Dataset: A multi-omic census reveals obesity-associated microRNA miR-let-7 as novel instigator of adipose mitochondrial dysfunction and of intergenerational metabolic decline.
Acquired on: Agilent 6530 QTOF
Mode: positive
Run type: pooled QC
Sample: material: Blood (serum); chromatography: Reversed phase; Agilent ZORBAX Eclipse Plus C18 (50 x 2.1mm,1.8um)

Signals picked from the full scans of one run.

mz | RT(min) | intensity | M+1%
149.019 | 2.23 | 2.0e3 | -
168.063 | 2.23 | 8.1e2 | -
266.024 | 2.23 | 7.4e2 | -
216.045 | 2.23 | 1.5e3 | -
188.049 | 2.23 | 1.1e3 | -
142.055 | 2.23 | 7.0e2 | -
199.998 | 2.24 | 8.0e2 | -
241.027 | 2.24 | 7.5e2 | -
159.968 | 2.24 | 7.3e2 | -
151.037 | 2.24 | 1.2e3 | -
223.080 | 2.24 | 8.5e2 | -
90.508 | 2.24 | 8.1e2 | -
233.058 | 2.24 | 6.9e2 | -
240.121 | 2.25 | 1.4e3 | -
224.996 | 2.25 | 9.6e2 | -
189.005 | 2.25 | 8.9e2 | -
156.047 | 2.25 | 8.5e2 | -
240.124 | 2.25 | 9.6e2 | -
85.028 | 2.26 | 1.3e3 | -
159.063 | 2.26 | 1.2e3 | -
176.031 | 2.27 | 8.5e2 | -
159.003 | 2.27 | 8.8e2 | -
130.967 | 2.28 | 8.6e2 | -
182.081 | 2.28 | 1.0e3 | -
154.970 | 2.30 | 1.1e3 | -
146.077 | 2.30 | 1.0e3 | -
147.110 | 2.30 | 7.1e2 | -
137.050 | 2.30 | 8.4e2 | -
147.074 | 2.30 | 7.6e2 | -
157.083 | 2.31 | 1.9e3 | -
167.013 | 2.31 | 1.5e3 | -
43.018 | 2.31 | 7.0e2 | -
135.101 | 2.32 | 2.3e3 | -
124.086 | 2.32 | 1.0e3 | -
224.130 | 2.32 | 8.7e2 | -
172.097 | 2.32 | 8.6e2 | -
149.987 | 2.32 | 6.9e2 | -
370.159 | 2.33 | 3.6e3 | 18
243.133 | 2.33 | 2.6e3 | -
291.068 | 2.33 | 1.0e3 | -
419.312 | 2.33 | 8.6e2 | 45
140.963 | 2.33 | 7.6e2 | -
142.957 | 2.33 | 1.0e3 | -
221.092 | 2.34 | 3.2e3 | -
464.081 | 2.34 | 2.3e3 | -
195.994 | 2.34 | 1.1e3 | -
183.983 | 2.34 | 1.0e3 | -
203.073 | 2.34 | 1.7e3 | -
178.122 | 2.34 | 1.2e3 | -
124.088 | 2.34 | 1.1e3 | -
144.101 | 2.35 | 1.2e3 | -
182.083 | 2.35 | 8.2e2 | -
194.115 | 2.36 | 1.1e3 | -
142.963 | 2.36 | 1.2e3 | -
113.964 | 2.37 | 1.3e3 | -
189.012 | 2.37 | 1.1e3 | -
167.015 | 2.37 | 9.5e2 | -
186.074 | 2.37 | 9.1e2 | -
174.955 | 2.37 | 7.8e2 | -
127.038 | 2.38 | 1.4e3 | -
142.960 | 2.38 | 1.0e3 | -
162.110 | 2.38 | 9.1e2 | -
241.024 | 2.38 | 7.7e2 | -
233.060 | 2.38 | 2.7e3 | -
216.045 | 2.38 | 2.6e3 | -
149.019 | 2.38 | 2.6e3 | -
136.050 | 2.38 | 2.5e3 | -
274.126 | 2.38 | 1.9e3 | -
268.106 | 2.38 | 1.1e3 | -
154.967 | 2.38 | 1.0e3 | -
185.037 | 2.38 | 6.8e2 | -
225.002 | 2.39 | 1.1e3 | -
419.314 | 2.39 | 8.5e2 | -
128.070 | 2.39 | 7.5e2 | -
188.051 | 2.39 | 1.8e3 | -
203.058 | 2.39 | 1.7e3 | -
224.127 | 2.39 | 1.4e3 | -
146.072 | 2.39 | 7.1e2 | -
137.047 | 2.40 | 7.6e2 | -
116.070 | 2.41 | 8.9e2 | -
203.054 | 2.42 | 1.6e3 | -
160.078 | 2.43 | 1.8e3 | -
109.076 | 2.43 | 1.0e3 | -
349.111 | 2.43 | 7.8e2 | -
160.075 | 2.43 | 1.8e3 | -
146.077 | 2.43 | 1.0e3 | -
110.010 | 2.44 | 1.2e3 | -
204.124 | 2.44 | 8.1e2 | -
180.990 | 2.45 | 9.2e2 | -
61.039 | 2.45 | 7.8e2 | -
230.101 | 2.45 | 9.3e2 | -
195.992 | 2.46 | 9.7e2 | -
110.012 | 2.46 | 1.3e3 | -
241.154 | 2.46 | 8.1e2 | -
959.972 | 2.46 | 7.8e2 | -
156.045 | 2.47 | 1.5e3 | -
259.126 | 2.48 | 2.3e3 | -
186.077 | 2.48 | 1.1e3 | -
183.987 | 2.49 | 7.4e2 | -
131.070 | 2.49 | 9.9e2 | -
257.967 | 2.49 | 7.7e2 | -
263.075 | 2.49 | 6.9e2 | -
158.963 | 2.50 | 3.4e3 | -
315.999 | 2.50 | 2.5e3 | -
469.105 | 2.50 | 1.1e3 | -
109.074 | 2.50 | 9.0e2 | -
168.063 | 2.51 | 8.0e2 | -
146.076 | 2.51 | 7.9e2 | -
218.140 | 2.51 | 9.4e2 | -
128.070 | 2.51 | 8.3e2 | -
144.065 | 2.52 | 3.5e3 | -
117.054 | 2.52 | 6.8e2 | -
258.095 | 2.52 | 4.0e3 | -
209.040 | 2.52 | 1.7e3 | -
87.044 | 2.52 | 1.3e3 | -
203.037 | 2.53 | 1.6e3 | -
218.995 | 2.53 | 1.6e3 | -
145.052 | 2.53 | 1.6e3 | -
183.101 | 2.53 | 1.2e3 | -
119.071 | 2.54 | 3.5e3 | -
103.039 | 2.54 | 3.1e3 | -
249.031 | 2.54 | 1.2e3 | -
236.111 | 2.54 | 8.2e2 | -
147.067 | 2.54 | 3.2e3 | -
235.048 | 2.55 | 2.9e3 | -
45.035 | 2.55 | 1.7e3 | -
183.991 | 2.55 | 8.5e2 | -
133.088 | 2.56 | 2.8e3 | -
205.020 | 2.56 | 8.6e2 | -
95.027 | 2.56 | 1.1e3 | -
128.069 | 2.56 | 6.7e2 | -
140.963 | 2.57 | 9.5e2 | -
196.152 | 2.57 | 9.4e2 | -
169.048 | 2.59 | 1.6e3 | -
174.956 | 2.59 | 8.7e2 | -
116.070 | 2.59 | 8.3e2 | -
142.056 | 2.59 | 7.7e2 | -
90.507 | 2.60 | 1.2e3 | -
230.101 | 2.60 | 9.1e2 | -
131.928 | 2.60 | 9.0e2 | -
68.993 | 2.60 | 7.8e2 | -
194.116 | 2.60 | 8.9e2 | -
249.144 | 2.61 | 1.8e3 | -
207.986 | 2.61 | 1.2e3 | -
184.984 | 2.61 | 8.2e2 | -
145.048 | 2.61 | 2.0e3 | -
944.000 | 2.61 | 9.1e2 | -
178.124 | 2.62 | 9.6e2 | -
138.968 | 2.62 | 6.7e2 | -
136.053 | 2.63 | 1.4e3 | -
183.987 | 2.63 | 9.3e2 | -
90.008 | 2.63 | 7.2e2 | -
152.027 | 2.63 | 7.1e2 | -
203.051 | 2.64 | 1.2e3 | -
140.068 | 2.65 | 2.7e3 | -
156.043 | 2.65 | 1.3e3 | -
224.130 | 2.65 | 1.1e3 | -
131.930 | 2.65 | 1.0e3 | -
109.078 | 2.65 | 8.5e2 | -
96.961 | 2.65 | 7.8e2 | -
209.091 | 2.66 | 7.1e2 | -
223.989 | 2.67 | 1.2e3 | -
181.987 | 2.67 | 8.8e2 | -
142.054 | 2.67 | 8.5e2 | -
224.127 | 2.68 | 7.5e2 | -
416.122 | 2.69 | 1.9e3 | -
167.013 | 2.69 | 1.7e3 | -
116.070 | 2.69 | 7.2e2 | -
43.055 | 2.70 | 3.7e3 | -
417.118 | 2.70 | 3.3e3 | -
42.035 | 2.70 | 2.8e3 | -
184.987 | 2.70 | 8.6e2 | -
148.075 | 2.70 | 7.2e2 | -
84.081 | 2.70 | 3.7e3 | 10
290.162 | 2.70 | 2.6e3 | 23
327.191 | 2.70 | 1.8e3 | -
115.058 | 2.70 | 1.1e3 | -
277.026 | 2.70 | 1.1e3 | -
133.059 | 2.70 | 1.0e3 | -
61.065 | 2.71 | 2.0e3 | -
159.066 | 2.71 | 1.5e3 | -
103.041 | 2.71 | 1.3e3 | -
223.991 | 2.71 | 8.8e2 | -
86.096 | 2.71 | 8.2e2 | -
113.963 | 2.71 | 7.9e2 | -
140.966 | 2.71 | 7.0e2 | -
221.092 | 2.71 | 2.1e3 | -
102.088 | 2.72 | 9.5e2 | -
147.073 | 2.72 | 7.3e2 | -
199.086 | 2.72 | 6.7e2 | -
193.097 | 2.72 | 1.0e3 | -
117.056 | 2.73 | 1.1e3 | -
199.024 | 2.73 | 6.9e2 | -
351.183 | 2.73 | 9.3e2 | -
340.159 | 2.74 | 6.7e2 | -
142.963 | 2.75 | 1.3e3 | -
418.121 | 2.75 | 9.8e2 | -
197.998 | 2.76 | 1.1e3 | -
224.126 | 2.76 | 7.4e2 | -
61.008 | 2.76 | 2.3e3 | -
